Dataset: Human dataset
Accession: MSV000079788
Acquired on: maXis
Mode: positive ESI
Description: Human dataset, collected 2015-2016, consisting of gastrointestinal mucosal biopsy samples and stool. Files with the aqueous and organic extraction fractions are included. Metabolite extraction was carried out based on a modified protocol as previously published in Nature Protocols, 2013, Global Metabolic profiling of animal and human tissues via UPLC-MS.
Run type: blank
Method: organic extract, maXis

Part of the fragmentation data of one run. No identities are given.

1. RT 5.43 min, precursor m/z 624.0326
622.0287 1.00 | 540.0045 0.11 | 477.9883 0.05 | 558.0155 0.04

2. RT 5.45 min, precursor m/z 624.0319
622.0289 1.00 | 540.0047 0.13 | 477.9888 0.05 | 558.0143 0.05

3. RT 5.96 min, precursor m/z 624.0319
622.0287 1.00 | 540.0050 0.13 | 477.9869 0.06 | 558.0151 0.06

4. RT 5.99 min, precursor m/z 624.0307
622.0287 1.00 | 540.0046 0.13 | 477.9875 0.05 | 558.0153 0.04 | 475.9919 0.04

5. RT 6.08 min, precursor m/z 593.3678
425.1816 1.00 | 426.1823 0.20 | 424.1813 0.15 | 169.1538 0.12 | 593.3610 0.10 | 248.9919 0.10 | 365.2538 0.09 | 238.0611 0.09 | 230.1115 0.09 | 124.9419 0.09

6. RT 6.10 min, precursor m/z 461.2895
293.1029 1.00 | 295.1053 0.15 | 115.9554 0.11 | 294.1075 0.11 | 315.0899 0.10 | 223.8466 0.10 | 301.1410 0.10 | 353.9009 0.10 | 263.8619 0.10 | 119.1146 0.10

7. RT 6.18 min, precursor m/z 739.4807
739.4808 1.00 | 737.5499 0.08 | 209.0825 0.08 | 596.9449 0.08 | 221.1159 0.08 | 223.1512 0.07 | 554.9664 0.07 | 191.0368 0.07 | 464.9702 0.07 | 133.0895 0.07

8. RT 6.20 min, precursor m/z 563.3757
563.3754 1.00 | 536.4623 0.02 | 321.7656 0.02 | 342.1939 0.02 | 558.2680 0.02 | 365.7393 0.02 | 300.9237 0.02 | 339.7090 0.02 | 233.0154 0.02 | 281.0295 0.02

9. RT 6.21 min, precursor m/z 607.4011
607.4003 1.00 | 477.9876 0.05 | 491.2773 0.04 | 207.1383 0.04 | 149.0672 0.04 | 184.0195 0.04 | 538.6653 0.04 | 177.9997 0.04 | 109.8790 0.04 | 440.7465 0.03

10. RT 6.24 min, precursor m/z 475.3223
475.3235 1.00 | 358.1279 0.09 | 380.8174 0.09 | 320.6932 0.09 | 157.9722 0.08 | 309.0921 0.07 | 198.9108 0.07 | 299.1780 0.07 | 419.2275 0.07 | 259.8348 0.07

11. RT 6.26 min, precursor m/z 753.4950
753.4930 1.00 | 750.5390 0.06 | 425.9576 0.06 | 435.2674 0.06 | 569.2316 0.06 | 133.0846 0.05 | 120.0798 0.05 | 596.3135 0.05 | 161.1182 0.05 | 149.1322 0.05

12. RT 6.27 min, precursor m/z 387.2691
387.2737 1.00 | 174.1356 0.15 | 236.0198 0.15 | 190.9845 0.15 | 200.8668 0.15 | 126.9631 0.14 | 91.8632 0.14 | 152.9756 0.14 | 251.9775 0.14 | 66.0689 0.14

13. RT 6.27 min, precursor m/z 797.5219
797.5216 1.00 | 795.5414 0.14 | 358.1279 0.10 | 742.4305 0.09 | 575.3755 0.09 | 104.0065 0.08 | 454.6932 0.08 | 519.7028 0.08 | 582.0175 0.08 | 136.0757 0.08

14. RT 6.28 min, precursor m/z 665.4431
665.4423 1.00 | 622.0268 0.61 | 623.0322 0.10 | 475.9913 0.04 | 622.1190 0.03 | 622.1567 0.03 | 184.9727 0.02 | 273.0890 0.02

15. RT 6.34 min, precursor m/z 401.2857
401.2857 1.00 | 115.9629 0.14 | 117.9591 0.05 | 331.9526 0.04 | 167.9357 0.03 | 248.9217 0.03 | 113.9605 0.03 | 355.1923 0.03 | 98.9599 0.03 | 291.9382 0.02

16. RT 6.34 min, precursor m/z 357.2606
357.2607 1.00 | 115.9597 0.10 | 158.9982 0.09 | 295.2063 0.09 | 125.9594 0.09 | 165.1831 0.09 | 227.0940 0.09 | 231.1560 0.09 | 295.0594 0.08 | 106.0866 0.08

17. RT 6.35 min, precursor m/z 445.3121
445.3122 1.00 | 181.0038 0.05 | 309.3508 0.05 | 179.0408 0.05 | 369.1736 0.05 | 121.0314 0.05 | 275.2281 0.05 | 168.0336 0.04 | 199.0061 0.04 | 239.9111 0.04

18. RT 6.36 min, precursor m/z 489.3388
489.3381 1.00 | 321.1369 0.17 | 428.1306 0.10 | 373.2139 0.08 | 337.9526 0.08 | 274.1377 0.07 | 131.0723 0.07 | 369.7849 0.07 | 409.2469 0.07 | 298.9717 0.07

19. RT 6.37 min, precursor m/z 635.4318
635.4320 1.00 | 469.2021 0.02 | 228.9009 0.02 | 134.0889 0.01 | 149.1312 0.01 | 633.3458 0.01 | 287.1742 0.01 | 327.1974 0.01 | 133.0849 0.01 | 466.1710 0.01

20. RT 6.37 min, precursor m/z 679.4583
679.4583 1.00 | 371.1622 0.03 | 91.0762 0.02 | 442.3628 0.02 | 453.9856 0.02 | 307.1625 0.02 | 235.1259 0.02 | 205.9955 0.02 | 137.9931 0.02 | 327.2477 0.02

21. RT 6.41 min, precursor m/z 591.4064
591.4073 1.00 | 425.1831 0.14 | 161.0602 0.05 | 310.3095 0.05 | 394.1718 0.05 | 194.9386 0.04 | 170.0573 0.04 | 366.8855 0.04 | 589.3568 0.04 | 133.0894 0.04

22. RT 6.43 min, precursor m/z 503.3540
503.3531 1.00 | 337.1287 0.06 | 359.3969 0.03 | 319.1254 0.03 | 284.7104 0.03 | 275.1986 0.03 | 282.8119 0.03 | 364.9578 0.03 | 177.0966 0.02 | 295.9104 0.02

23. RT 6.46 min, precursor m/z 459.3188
459.3182 1.00 | 457.2989 0.06 | 276.7615 0.04 | 293.1005 0.04 | 227.9680 0.04 | 137.9834 0.03 | 250.1206 0.03 | 245.7419 0.03 | 174.9752 0.03 | 264.0310 0.03

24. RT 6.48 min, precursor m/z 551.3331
551.3333 1.00 | 548.3551 0.23 | 549.3675 0.23 | 381.1389 0.21 | 403.7252 0.12 | 549.3118 0.11 | 502.9588 0.11 | 284.1566 0.11 | 181.9340 0.10 | 327.3290 0.10

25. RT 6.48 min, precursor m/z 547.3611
547.3585 1.00 | 381.1422 0.11 | 121.0575 0.08 | 165.0835 0.08 | 176.9603 0.06 | 545.3682 0.06 | 149.1257 0.06 | 156.9810 0.06 | 430.2766 0.05 | 225.0115 0.05

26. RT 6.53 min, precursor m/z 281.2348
149.0169 1.00 | 121.0258 0.14 | 135.1134 0.14 | 150.0201 0.12 | 207.8796 0.08 | 199.8611 0.08 | 195.1663 0.08 | 174.9949 0.08 | 221.1212 0.07 | 208.8705 0.07

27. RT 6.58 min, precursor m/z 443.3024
443.3000 1.00 | 277.1117 0.44 | 301.1482 0.22 | 440.2811 0.16 | 209.9745 0.15 | 215.0397 0.14 | 179.1470 0.14 | 223.8021 0.14 | 169.0243 0.13 | 310.9514 0.13

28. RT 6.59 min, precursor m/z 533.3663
533.3698 1.00 | 531.3914 0.63 | 531.2659 0.20 | 507.1213 0.18 | 193.0282 0.17 | 365.1646 0.17 | 155.1391 0.16 | 392.1829 0.16 | 145.1060 0.16 | 180.1115 0.14

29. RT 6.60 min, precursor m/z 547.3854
547.3866 1.00 | 381.1614 0.16 | 545.3713 0.14 | 545.5027 0.11 | 343.2236 0.10 | 150.1366 0.10 | 294.0231 0.09 | 253.7670 0.09 | 149.1348 0.09 | 449.7327 0.08

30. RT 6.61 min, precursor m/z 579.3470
579.3467 1.00 | 577.3879 0.73 | 224.9889 0.35 | 309.0771 0.27 | 409.1789 0.18 | 301.1339 0.18 | 425.1820 0.18 | 184.8890 0.18 | 239.0005 0.16 | 493.2330 0.15

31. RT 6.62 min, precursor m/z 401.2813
401.2839 1.00 | 399.3020 0.54 | 399.2723 0.48 | 115.9601 0.23 | 117.9626 0.22 | 316.9737 0.21 | 183.1191 0.18 | 290.9184 0.18 | 311.2909 0.18 | 355.9528 0.17

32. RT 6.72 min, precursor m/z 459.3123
459.3094 1.00 | 457.3296 0.26 | 293.0922 0.12 | 336.1814 0.10 | 291.0785 0.07 | 242.0934 0.06 | 339.0597 0.06 | 135.1172 0.06 | 255.0511 0.06 | 250.8811 0.05

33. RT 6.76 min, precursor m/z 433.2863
164.9797 1.00 | 178.9969 0.76 | 431.2841 0.62 | 194.9912 0.56 | 198.9851 0.47 | 197.0087 0.46 | 281.0966 0.45 | 180.9950 0.40 | 180.9752 0.38 | 210.9829 0.31

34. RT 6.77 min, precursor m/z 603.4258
603.4250 1.00 | 600.3626 0.12 | 329.8325 0.10 | 81.8680 0.09 | 601.4091 0.09 | 376.8834 0.09 | 471.2832 0.08 | 586.2874 0.08 | 137.0567 0.08 | 184.0115 0.08

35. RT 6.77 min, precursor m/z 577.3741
577.3715 1.00 | 238.9951 0.39 | 240.9778 0.36 | 224.9833 0.25 | 339.0820 0.24 | 393.1635 0.24 | 326.0658 0.22 | 325.0677 0.21 | 238.9597 0.19 | 309.0727 0.19

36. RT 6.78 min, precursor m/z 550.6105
550.6106 1.00 | 547.3684 0.32 | 548.3719 0.28 | 381.1412 0.22 | 382.1429 0.10 | 158.9736 0.09 | 383.1664 0.08 | 299.9331 0.08 | 153.9735 0.07 | 523.7788 0.07

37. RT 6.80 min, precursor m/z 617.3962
617.3937 1.00 | 540.0129 0.68 | 477.9941 0.39 | 558.0237 0.27 | 475.9975 0.24 | 615.5837 0.15 | 457.9891 0.14 | 331.9534 0.14 | 269.9454 0.13 | 455.9903 0.12

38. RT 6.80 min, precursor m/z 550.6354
550.6347 1.00 | 547.3862 0.29 | 548.3938 0.23 | 381.1621 0.22 | 215.0923 0.11 | 383.1555 0.10 | 548.6090 0.08 | 153.0887 0.07 | 199.1353 0.07 | 494.0134 0.07

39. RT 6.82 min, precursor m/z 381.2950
214.2515 1.00 | 242.2898 0.37 | 133.0851 0.29 | 145.0387 0.26 | 142.1565 0.26 | 213.1047 0.26 | 221.0679 0.26 | 109.1047 0.25 | 140.0127 0.25 | 139.1086 0.24

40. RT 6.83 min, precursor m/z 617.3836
617.3841 1.00 | 540.0023 0.57 | 477.9852 0.23 | 615.5780 0.20 | 475.9948 0.17 | 393.9700 0.17 | 413.9711 0.17 | 287.9517 0.12 | 331.9414 0.10 | 493.9997 0.09

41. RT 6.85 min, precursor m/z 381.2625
214.2329 1.00 | 381.2608 0.74 | 338.3049 0.67 | 321.2833 0.65 | 324.2103 0.52 | 379.2135 0.52 | 250.0937 0.44 | 268.2539 0.44 | 175.1234 0.44 | 207.0710 0.44

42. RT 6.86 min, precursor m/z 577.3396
577.3395 1.00 | 224.9699 0.69 | 323.0672 0.60 | 325.0475 0.56 | 309.0536 0.44 | 238.9488 0.33 | 240.9628 0.33 | 327.0605 0.31 | 393.1361 0.31 | 238.9832 0.31

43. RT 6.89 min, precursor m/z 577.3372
577.3357 1.00 | 224.9671 0.65 | 240.9610 0.41 | 238.9835 0.34 | 254.9745 0.30 | 256.9525 0.30 | 255.9744 0.29 | 327.0563 0.27 | 309.0532 0.26 | 393.1404 0.23

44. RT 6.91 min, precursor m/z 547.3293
547.3295 1.00 | 381.1162 0.22 | 298.3195 0.08 | 545.3423 0.08 | 381.2563 0.07 | 468.1222 0.06 | 211.0167 0.06 | 367.1302 0.06 | 377.7867 0.06 | 543.6656 0.06

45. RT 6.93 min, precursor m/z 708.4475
663.3911 1.00 | 551.2791 0.92 | 607.3340 0.74 | 495.2204 0.69 | 664.3959 0.46 | 552.2815 0.42 | 608.3431 0.40 | 439.1623 0.25 | 496.2247 0.21 | 553.2717 0.12

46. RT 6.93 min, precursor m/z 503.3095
503.3095 1.00 | 337.1005 0.26 | 336.0911 0.09 | 500.3176 0.09 | 338.1021 0.08 | 501.4247 0.07 | 343.1903 0.07 | 501.3255 0.06 | 211.1472 0.06 | 317.1803 0.06

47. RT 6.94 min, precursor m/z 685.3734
685.3726 1.00 | 513.1752 0.07 | 405.2838 0.06 | 149.1147 0.06 | 514.1831 0.06 | 97.0903 0.06 | 240.8885 0.06 | 683.4190 0.06 | 133.0768 0.06 | 156.0927 0.06

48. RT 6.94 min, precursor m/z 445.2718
445.2712 1.00 | 443.2633 0.12 | 160.9981 0.10 | 277.0829 0.09 | 277.0428 0.09 | 127.1065 0.08 | 199.0531 0.07 | 121.0885 0.07 | 278.0835 0.07 | 330.0223 0.07

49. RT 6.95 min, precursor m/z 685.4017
685.4014 1.00 | 683.4006 0.15 | 683.4935 0.10 | 382.3179 0.06 | 343.7535 0.06 | 465.2015 0.06 | 109.0960 0.05 | 282.8087 0.05 | 463.3170 0.05 | 133.0787 0.05

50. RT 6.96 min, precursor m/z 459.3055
459.3070 1.00 | 293.0881 0.26 | 457.3193 0.08 | 321.1143 0.06 | 305.0894 0.06 | 239.0509 0.06 | 153.0447 0.05 | 457.4159 0.05 | 132.9778 0.05 | 275.0934 0.05

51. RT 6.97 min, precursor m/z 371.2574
371.2569 1.00 | 324.3047 0.13 | 369.4065 0.12 | 105.0687 0.11 | 124.0800 0.11 | 219.0679 0.10 | 132.9893 0.10 | 128.1380 0.10 | 269.2008 0.09 | 194.1671 0.09

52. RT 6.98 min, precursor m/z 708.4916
495.2520 1.00 | 551.3127 0.83 | 607.3731 0.75 | 663.4355 0.61 | 664.4406 0.35 | 552.3149 0.33 | 608.3782 0.30 | 496.2538 0.26 | 609.3809 0.13 | 439.1908 0.13

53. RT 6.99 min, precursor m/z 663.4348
495.2525 1.00 | 551.3126 0.62 | 439.1885 0.48 | 496.2552 0.44 | 607.3724 0.31 | 663.4278 0.23 | 622.0089 0.20 | 552.3128 0.16 | 311.2884 0.12 | 497.2609 0.12

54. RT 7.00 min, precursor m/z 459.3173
459.3173 1.00 | 293.0970 0.20 | 147.1139 0.10 | 457.3450 0.10 | 457.2625 0.09 | 402.0826 0.08 | 291.0777 0.08 | 457.3062 0.07 | 145.1675 0.07 | 425.3895 0.06

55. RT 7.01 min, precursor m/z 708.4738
495.2396 1.00 | 551.2986 0.94 | 607.3602 0.89 | 663.4188 0.65 | 608.3616 0.49 | 496.2434 0.49 | 552.3021 0.47 | 664.4217 0.33 | 439.1808 0.20 | 609.3648 0.11

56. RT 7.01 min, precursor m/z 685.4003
685.3984 1.00 | 683.5181 0.02 | 496.9922 0.02 | 113.0591 0.02 | 312.2844 0.02 | 620.4534 0.02 | 512.1595 0.02 | 514.2026 0.02 | 154.1182 0.02 | 221.2201 0.02

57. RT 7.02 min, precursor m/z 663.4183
495.2394 1.00 | 551.2988 0.87 | 621.9971 0.54 | 607.3582 0.53 | 496.2452 0.39 | 439.1794 0.39 | 608.3638 0.38 | 552.3024 0.33 | 663.4199 0.25 | 311.2774 0.21

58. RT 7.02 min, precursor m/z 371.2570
371.2577 1.00 | 326.3208 0.25 | 197.1155 0.13 | 205.0374 0.12 | 117.0115 0.12 | 369.2323 0.11 | 288.8566 0.11 | 184.8793 0.10 | 325.3177 0.10 | 153.8345 0.10

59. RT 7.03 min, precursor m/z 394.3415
394.3411 1.00 | 134.0952 0.19 | 323.2566 0.07 | 322.2468 0.04 | 135.0983 0.03 | 187.0239 0.03 | 282.2252 0.03 | 354.3796 0.02 | 210.2055 0.02 | 348.3286 0.02

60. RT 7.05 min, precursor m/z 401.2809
401.2812 1.00 | 233.0813 0.19 | 115.9635 0.18 | 399.2657 0.18 | 232.9308 0.15 | 145.1048 0.15 | 170.0580 0.14 | 129.1300 0.14 | 271.9701 0.13 | 354.6790 0.12

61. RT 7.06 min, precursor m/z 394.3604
394.3596 1.00 | 134.1016 0.22 | 322.2633 0.07 | 173.0185 0.04 | 171.0041 0.02 | 323.2759 0.02 | 135.1070 0.02 | 213.0437 0.02 | 117.9611 0.02 | 167.0929 0.02

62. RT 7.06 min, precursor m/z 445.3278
445.3290 1.00 | 353.6864 0.14 | 404.9543 0.13 | 266.1044 0.13 | 293.1136 0.13 | 155.0411 0.12 | 271.1136 0.12 | 220.9319 0.12 | 345.6681 0.10 | 443.3139 0.10

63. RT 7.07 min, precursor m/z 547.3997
547.3983 1.00 | 381.1674 0.20 | 381.2017 0.11 | 545.3185 0.10 | 545.5068 0.09 | 298.3611 0.08 | 379.1496 0.07 | 382.1204 0.06 | 238.9510 0.06 | 143.1809 0.05

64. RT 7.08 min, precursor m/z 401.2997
401.3007 1.00 | 311.3080 0.17 | 399.3202 0.13 | 124.0859 0.13 | 399.2851 0.12 | 167.0132 0.11 | 120.9243 0.11 | 187.1322 0.11 | 310.3384 0.11 | 145.9798 0.10

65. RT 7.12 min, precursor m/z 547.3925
547.3927 1.00 | 381.1610 0.30 | 207.1599 0.08 | 231.2184 0.08 | 298.3521 0.08 | 545.3950 0.08 | 460.6609 0.08 | 331.8014 0.07 | 301.1440 0.07 | 249.7790 0.07

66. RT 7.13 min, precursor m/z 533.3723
533.3724 1.00 | 158.9624 0.15 | 531.4001 0.10 | 129.1026 0.09 | 433.1604 0.09 | 453.0641 0.09 | 149.1395 0.08 | 121.1129 0.08 | 172.1463 0.08 | 443.2717 0.08

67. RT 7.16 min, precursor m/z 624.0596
622.0539 1.00 | 540.0286 0.14 | 478.0084 0.09 | 558.0368 0.05 | 393.9842 0.04 | 476.0125 0.04

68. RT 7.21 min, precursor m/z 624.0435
622.0382 1.00 | 540.0131 0.13 | 477.9963 0.06 | 558.0236 0.04

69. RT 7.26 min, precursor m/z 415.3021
415.3017 1.00 | 253.0865 0.11 | 151.9424 0.10 | 138.0329 0.10 | 341.3011 0.09 | 109.0741 0.08 | 292.2970 0.08 | 233.0762 0.07 | 182.0576 0.07 | 398.3388 0.07

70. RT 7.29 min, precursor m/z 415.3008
415.3012 1.00 | 259.8862 0.11 | 252.9080 0.08 | 142.0151 0.08 | 190.8501 0.07 | 199.9074 0.07 | 282.1137 0.07 | 193.8551 0.07 | 351.7915 0.07 | 211.0850 0.07

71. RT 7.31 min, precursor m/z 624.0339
622.0291 1.00 | 540.0051 0.12 | 477.9895 0.07 | 558.0150 0.04

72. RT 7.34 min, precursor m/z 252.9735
115.9594 1.00 | 117.9591 0.32 | 133.9719 0.21 | 113.9637 0.14 | 116.9628 0.13 | 208.8896 0.12 | 161.0906 0.12 | 93.8727 0.11 | 159.0038 0.11 | 172.8633 0.10

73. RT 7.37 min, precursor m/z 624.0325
622.0286 1.00 | 540.0054 0.13 | 477.9885 0.05 | 393.9697 0.05 | 455.9857 0.04

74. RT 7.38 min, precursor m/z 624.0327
622.0288 1.00 | 540.0052 0.15 | 477.9880 0.07 | 558.0141 0.06 | 393.9689 0.05

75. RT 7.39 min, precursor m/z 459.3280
459.3266 1.00 | 293.1010 0.17 | 347.0651 0.16 | 357.2059 0.15 | 246.8625 0.14 | 339.1945 0.14 | 291.1325 0.13 | 184.9754 0.11 | 176.9775 0.11 | 233.8720 0.11

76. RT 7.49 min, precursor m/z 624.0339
622.0289 1.00 | 540.0049 0.12 | 558.0168 0.05 | 477.9875 0.04

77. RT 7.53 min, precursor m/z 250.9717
115.9598 1.00 | 133.9713 0.23 | 190.8721 0.17 | 114.9623 0.13 | 232.9822 0.12 | 179.0862 0.12 | 229.8615 0.12 | 116.9632 0.11 | 186.9424 0.11 | 142.9381 0.11

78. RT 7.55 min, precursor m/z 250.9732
115.9595 1.00 | 113.9645 0.42 | 133.9719 0.25 | 116.0368 0.12 | 168.9243 0.11 | 131.9728 0.11 | 189.8682 0.11 | 172.8658 0.10 | 184.9537 0.10 | 241.2925 0.10

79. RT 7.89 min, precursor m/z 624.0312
622.0288 1.00 | 540.0043 0.13 | 477.9874 0.06 | 393.9692 0.04

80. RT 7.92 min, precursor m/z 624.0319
622.0287 1.00 | 540.0046 0.14 | 477.9880 0.06 | 558.0168 0.04

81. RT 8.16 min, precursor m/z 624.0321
622.0291 1.00 | 540.0048 0.12 | 477.9879 0.04

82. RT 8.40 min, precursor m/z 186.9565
100.9311 1.00 | 97.9692 0.52 | 118.9430 0.46 | 145.9325 0.29 | 117.9350 0.29 | 128.9375 0.28 | 89.9385 0.24 | 128.9535 0.20 | 159.9670 0.19 | 136.9513 0.17

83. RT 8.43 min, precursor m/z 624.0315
622.0288 1.00 | 540.0041 0.11 | 477.9867 0.05

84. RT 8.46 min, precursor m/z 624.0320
622.0286 1.00 | 540.0045 0.12 | 558.0156 0.04 | 477.9878 0.04

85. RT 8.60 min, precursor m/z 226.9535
145.9304 1.00 | 100.9324 0.56 | 163.9405 0.42 | 97.9684 0.39 | 135.9452 0.36 | 141.9582 0.32 | 117.9337 0.30 | 118.9407 0.30 | 144.9194 0.30 | 186.9593 0.18

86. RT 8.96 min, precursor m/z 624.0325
622.0285 1.00 | 540.0046 0.12 | 477.9880 0.05 | 558.0148 0.04

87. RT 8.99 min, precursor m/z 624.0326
622.0287 1.00 | 540.0044 0.14 | 477.9870 0.05 | 558.0154 0.05

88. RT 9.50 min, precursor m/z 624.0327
622.0287 1.00 | 540.0050 0.14 | 477.9880 0.06 | 558.0162 0.05

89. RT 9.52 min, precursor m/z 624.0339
622.0288 1.00 | 540.0049 0.13 | 477.9880 0.05 | 558.0151 0.04 | 393.9694 0.04

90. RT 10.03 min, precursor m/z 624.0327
622.0291 1.00 | 540.0049 0.14 | 477.9889 0.05 | 558.0153 0.04

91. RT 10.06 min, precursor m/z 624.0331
622.0292 1.00 | 540.0051 0.15 | 477.9888 0.06 | 558.0170 0.05

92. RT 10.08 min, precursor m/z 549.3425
381.1524 1.00 | 382.1575 0.32 | 383.1525 0.15 | 380.1485 0.13 | 331.1754 0.10 | 549.3370 0.09 | 494.0015 0.08 | 547.3702 0.07 | 214.9143 0.07 | 193.1250 0.07

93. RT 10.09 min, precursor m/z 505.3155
337.1285 1.00 | 338.1297 0.23 | 503.3566 0.11 | 339.1300 0.09 | 224.0488 0.08 | 298.1989 0.08 | 44.9546 0.07 | 380.7786 0.07 | 179.0461 0.07 | 342.0872 0.07

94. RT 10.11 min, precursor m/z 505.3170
337.1275 1.00 | 336.1294 0.29 | 338.1259 0.17 | 339.1264 0.14 | 260.7199 0.10 | 339.7346 0.09 | 402.2838 0.09 | 425.7608 0.09 | 156.1065 0.09 | 503.3512 0.09

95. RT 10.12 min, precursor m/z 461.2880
293.1033 1.00 | 294.1050 0.25 | 293.1607 0.10 | 459.2838 0.10 | 313.1734 0.09 | 437.8384 0.09 | 459.3294 0.09 | 117.0712 0.09 | 175.8712 0.09 | 253.0041 0.09

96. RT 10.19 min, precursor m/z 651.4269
651.4256 1.00 | 328.1041 0.02 | 134.0885 0.02 | 556.2266 0.02 | 366.8004 0.02 | 402.4073 0.02 | 424.1093 0.02 | 514.0312 0.02 | 280.8095 0.02 | 503.9811 0.02

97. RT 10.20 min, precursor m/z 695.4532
695.4542 1.00 | 133.0902 0.04 | 493.2750 0.04 | 340.8273 0.04 | 208.9187 0.04 | 138.0632 0.04 | 213.1113 0.04 | 228.1526 0.03 | 363.8951 0.03 | 317.8163 0.03

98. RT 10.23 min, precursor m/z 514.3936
511.3224 1.00 | 512.3282 0.52 | 261.0923 0.20 | 497.3655 0.18 | 384.9207 0.16 | 295.8726 0.14 | 489.2567 0.14 | 171.1689 0.14 | 127.1445 0.14 | 117.0948 0.14

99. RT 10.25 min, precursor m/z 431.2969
431.2964 1.00 | 194.9440 0.09 | 255.0657 0.09 | 187.0111 0.08 | 150.0174 0.08 | 168.0336 0.08 | 261.0440 0.08 | 263.0681 0.08 | 133.0865 0.08 | 257.9285 0.08

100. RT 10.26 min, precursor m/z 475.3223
475.3220 1.00 | 473.3039 0.18 | 473.7897 0.13 | 224.1826 0.13 | 126.9742 0.12 | 419.8625 0.11 | 144.0779 0.11 | 115.0368 0.11 | 340.9556 0.11 | 283.8354 0.11
